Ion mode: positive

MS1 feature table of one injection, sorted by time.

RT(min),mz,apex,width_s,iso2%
0.36,221.187,8.1e3,1,-
0.36,265.023,7.8e3,3,-
0.36,257.007,5.1e3,2,-
0.36,298.996,3.3e3,2,-
0.36,290.967,3.1e3,3,-
0.36,489.119,2.9e3,2,-
0.36,235.024,2.8e3,2,-
0.36,142.948,2.8e3,3,-
0.36,262.909,2.5e3,3,-
0.36,398.845,2.4e3,3,-
0.36,436.953,2.3e3,3,-
0.36,511.100,2.2e3,2,-
0.37,274.995,3.6e3,3,-
0.37,324.051,3.4e3,2,-
0.37,283.985,2.4e3,4,-
0.37,129.065,1.0e4,2,-
0.37,370.076,7.7e3,2,-
0.37,114.067,6.8e3,2,-
0.37,287.246,5.8e3,1,-
0.37,354.080,3.6e3,2,-
0.37,136.047,3.6e3,1,-
0.37,392.059,2.9e3,2,-
0.37,647.124,2.4e3,2,-
0.37,284.088,2.3e3,3,-
0.37,261.041,2.1e3,3,-
0.38,465.054,1.3e4,2,16
0.38,274.093,1.1e4,3,-
0.38,244.082,6.2e3,2,-
0.38,298.055,5.9e3,3,-
0.38,348.071,5.9e3,2,-
0.38,471.063,5.6e3,2,-
0.38,292.108,5.4e3,2,-
0.38,487.034,4.6e3,2,-
0.38,138.055,2.3e3,2,-
0.38,509.017,2.2e3,2,-
0.38,689.220,9.7e3,2,-
0.38,228.978,4.3e3,2,-
0.38,329.196,4.2e3,3,-
0.38,233.027,2.9e3,3,-
0.38,177.007,2.8e3,4,-
0.38,403.089,2.5e3,2,-
0.38,705.194,2.5e3,2,-
0.38,264.121,2.3e3,2,-
0.38,369.253,2.2e3,3,-
0.38,404.224,2.1e3,2,-
0.39,247.202,1.1e4,1,-
0.39,345.215,7.4e3,2,-
0.39,358.705,4.2e3,2,-
0.39,374.220,4.1e3,2,-
0.39,343.211,4.1e3,2,-
0.39,272.173,4.0e3,2,-
0.39,546.307,3.3e3,2,-
0.39,317.195,3.0e3,2,-
0.39,484.120,2.9e3,2,-
0.39,375.222,2.6e3,2,-
0.39,431.242,2.1e3,2,-
0.40,112.050,1.3e4,2,-
0.40,346.044,1.2e4,2,-
0.40,324.060,7.7e3,1,-
0.40,170.076,7.4e3,1,-
0.40,188.130,6.9e3,2,-
0.40,229.121,5.5e3,2,-
0.40,360.225,5.4e3,1,-
0.40,362.015,4.3e3,2,-
0.40,371.064,4.2e3,2,-
0.40,299.089,4.1e3,2,-
0.40,368.026,3.4e3,2,-
0.40,136.061,3.2e3,2,-
0.40,266.077,3.0e3,1,-
0.40,428.292,3.0e3,1,-
0.40,572.383,2.1e3,1,-
0.40,277.103,1.3e4,2,-
0.40,327.071,8.2e3,2,-
0.40,228.081,4.8e3,2,-
0.40,139.086,4.2e3,2,-
0.40,111.055,3.7e3,2,-
0.40,271.158,2.6e3,2,-
0.40,189.126,2.5e3,2,-
0.40,209.985,2.4e3,5,-
0.41,192.161,9.0e3,2,-
0.41,223.965,3.2e3,8,-
0.41,207.986,3.0e3,5,-
0.41,193.931,5.7e3,7,-
0.41,161.982,4.8e3,6,-
0.41,405.213,4.6e3,2,-
0.41,131.930,3.6e3,8,-
0.41,223.962,3.1e3,5,-
0.42,191.975,4.2e3,3,-
0.42,179.991,3.0e3,9,-
0.42,204.998,2.5e3,3,-
0.42,254.011,2.4e3,2,-
0.42,115.959,2.3e3,7,-
0.42,265.026,1.3e4,8,-
0.42,172.957,4.6e3,7,-
0.42,147.113,3.5e3,6,-
0.43,218.154,5.5e3,4,-
0.43,185.117,3.4e3,1,-
0.43,130.526,3.1e3,7,-
0.43,218.983,8.1e3,6,-
0.43,261.911,2.4e3,7,-
